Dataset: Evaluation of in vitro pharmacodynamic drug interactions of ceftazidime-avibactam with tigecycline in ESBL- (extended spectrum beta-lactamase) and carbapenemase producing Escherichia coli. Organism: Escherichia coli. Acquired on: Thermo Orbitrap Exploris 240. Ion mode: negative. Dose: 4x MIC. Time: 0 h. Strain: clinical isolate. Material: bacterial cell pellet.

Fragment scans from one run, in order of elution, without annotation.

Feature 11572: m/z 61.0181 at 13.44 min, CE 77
61.0181 999

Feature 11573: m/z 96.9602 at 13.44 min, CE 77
96.9603 999
79.9575 233
78.9591 335

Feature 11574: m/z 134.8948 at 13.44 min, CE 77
134.8948 999
99.9260 118
94.0256 9
47.0121 9

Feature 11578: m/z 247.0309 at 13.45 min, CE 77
124.0198 919
123.9926 309
77.0110 999
64.9526 461

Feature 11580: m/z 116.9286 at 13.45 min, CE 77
116.9287 999
99.9259 294
73.0295 100

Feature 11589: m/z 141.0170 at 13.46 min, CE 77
59.0139 999

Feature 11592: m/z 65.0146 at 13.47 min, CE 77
65.0146 999

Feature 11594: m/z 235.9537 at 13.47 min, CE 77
209.1138 425
171.1953 414
64.3310 421
59.0141 999

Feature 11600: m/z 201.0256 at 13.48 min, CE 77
157.0363 64
137.4748 33
60.0447 36
59.0139 999

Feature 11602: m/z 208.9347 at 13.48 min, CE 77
116.7191 999
102.8413 874
62.3225 882
58.0549 918

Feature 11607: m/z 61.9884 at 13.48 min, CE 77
61.9885 999
45.9935 68

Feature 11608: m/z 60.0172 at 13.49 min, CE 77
60.0173 999

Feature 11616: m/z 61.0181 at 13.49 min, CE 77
61.0181 999
60.9933 6

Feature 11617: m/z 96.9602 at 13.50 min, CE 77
96.9603 999
79.9575 233
78.9592 201

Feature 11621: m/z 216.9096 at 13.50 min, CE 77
174.9929 301
96.9602 633
79.9577 78
59.0139 999

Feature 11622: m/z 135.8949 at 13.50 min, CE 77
135.8949 999
102.8336 73
100.9258 136

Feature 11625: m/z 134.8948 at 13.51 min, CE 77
134.8949 999
99.9260 108

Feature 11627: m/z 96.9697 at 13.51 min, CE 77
79.9575 902
78.9592 999
76.9702 28

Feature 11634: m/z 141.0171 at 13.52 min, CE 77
59.0139 999

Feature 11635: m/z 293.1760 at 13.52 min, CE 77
264.0963 60
236.1057 613
221.1548 999
220.1467 469
193.8985 81
192.1169 88
117.0497 58
99.0425 69
83.0586 59
71.0141 94

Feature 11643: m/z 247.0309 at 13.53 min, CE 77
179.1629 379
152.0189 366
124.0199 999
77.0109 891

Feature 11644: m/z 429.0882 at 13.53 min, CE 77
371.7034 725
359.6504 742
128.0355 999
65.0423 767

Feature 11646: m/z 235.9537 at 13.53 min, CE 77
132.4198 371
59.0140 999

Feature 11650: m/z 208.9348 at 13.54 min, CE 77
136.6181 892
107.2056 930
89.2224 837
78.6387 999
72.1677 819
62.3295 845
61.0107 827

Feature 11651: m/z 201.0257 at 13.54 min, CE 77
201.0251 64
176.6845 50
127.8401 46
59.0139 999

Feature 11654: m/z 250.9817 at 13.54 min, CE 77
222.7585 845
137.0540 999
77.0744 821
71.8921 867

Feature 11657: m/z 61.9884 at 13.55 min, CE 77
61.9885 999
45.9935 64

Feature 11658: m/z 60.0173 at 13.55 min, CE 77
60.0173 999

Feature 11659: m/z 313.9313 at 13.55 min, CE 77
172.5015 156
119.9874 163
103.0307 181
87.2142 153
61.9883 999

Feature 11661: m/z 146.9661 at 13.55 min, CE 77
129.0195 181
96.9257 52
85.0301 48
61.9885 999
57.0348 47
45.9935 60

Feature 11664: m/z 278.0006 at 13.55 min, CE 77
184.8095 893
115.8670 788
112.2627 999
55.1637 953

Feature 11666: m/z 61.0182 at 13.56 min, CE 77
61.0182 999

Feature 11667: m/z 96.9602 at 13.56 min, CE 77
96.9603 999
79.9575 257
78.9592 474
76.9697 12

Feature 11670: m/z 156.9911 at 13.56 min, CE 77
153.1180 72
115.9578 87
59.0139 999

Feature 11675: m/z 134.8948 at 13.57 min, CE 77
134.8949 999
107.3282 12
99.9258 125
86.2940 12
54.4843 12
49.3772 12
48.8542 12

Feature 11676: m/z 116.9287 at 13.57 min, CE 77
116.9287 999
99.9259 330
73.0296 112

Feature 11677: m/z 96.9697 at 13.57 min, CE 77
96.9696 330
79.9575 457
78.9592 999
47.9620 20

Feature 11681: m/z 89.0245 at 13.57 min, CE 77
89.0245 999
43.0191 411

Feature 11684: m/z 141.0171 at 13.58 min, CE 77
59.0139 999

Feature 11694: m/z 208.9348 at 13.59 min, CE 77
189.3633 908
182.2061 821
132.5793 904
120.5335 819
105.4304 800
75.5952 892
66.6290 863
64.1562 944
50.8485 999
47.7106 918

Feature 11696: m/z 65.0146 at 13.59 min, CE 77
65.0146 999

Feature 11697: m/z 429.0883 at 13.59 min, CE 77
143.0468 999
128.0354 942
80.3987 392
66.8314 411
63.1430 370
58.9901 406
56.6767 467

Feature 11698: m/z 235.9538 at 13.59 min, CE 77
173.3295 492
98.2118 547
77.5118 464
59.0138 999

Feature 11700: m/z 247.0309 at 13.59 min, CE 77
238.0268 739
150.1909 662
77.0108 999
65.9102 763

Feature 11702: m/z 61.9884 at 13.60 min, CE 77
61.9884 999
45.9935 66

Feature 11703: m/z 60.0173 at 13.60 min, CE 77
60.0173 999

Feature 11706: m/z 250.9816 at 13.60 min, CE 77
88.9655 999
86.7034 767
57.0680 761

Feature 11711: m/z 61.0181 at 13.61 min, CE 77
61.0182 999

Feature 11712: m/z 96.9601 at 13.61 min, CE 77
96.9605 999
79.9574 220
78.9591 909

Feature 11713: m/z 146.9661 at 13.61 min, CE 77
129.0199 44
68.9053 32
61.9885 999
45.9936 25

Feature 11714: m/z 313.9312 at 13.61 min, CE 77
73.0165 130
64.8958 127
64.0638 145
61.9884 999

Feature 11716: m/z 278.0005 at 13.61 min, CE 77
245.6729 999
196.6753 965
104.0827 900
83.1324 842
63.8342 835
58.3780 882
58.0130 996

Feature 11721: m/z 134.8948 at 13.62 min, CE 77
134.8948 999
99.9260 185
50.9140 18

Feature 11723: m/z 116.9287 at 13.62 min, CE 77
116.9288 999
99.9259 399
73.0341 27
73.0298 150
46.9053 24

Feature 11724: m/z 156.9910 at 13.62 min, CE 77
155.1362 79
151.0776 79
59.0139 999

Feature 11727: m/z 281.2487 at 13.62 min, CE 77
281.2477 999
59.4115 157

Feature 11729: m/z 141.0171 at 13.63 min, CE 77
59.0139 999

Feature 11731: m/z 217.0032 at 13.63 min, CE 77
217.0031 79
174.9918 268
96.9603 51
78.9594 37
59.0139 999

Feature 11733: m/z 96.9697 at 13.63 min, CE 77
96.9697 338
79.9575 233
78.9592 999

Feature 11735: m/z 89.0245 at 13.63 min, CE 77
89.0244 999
43.0191 393
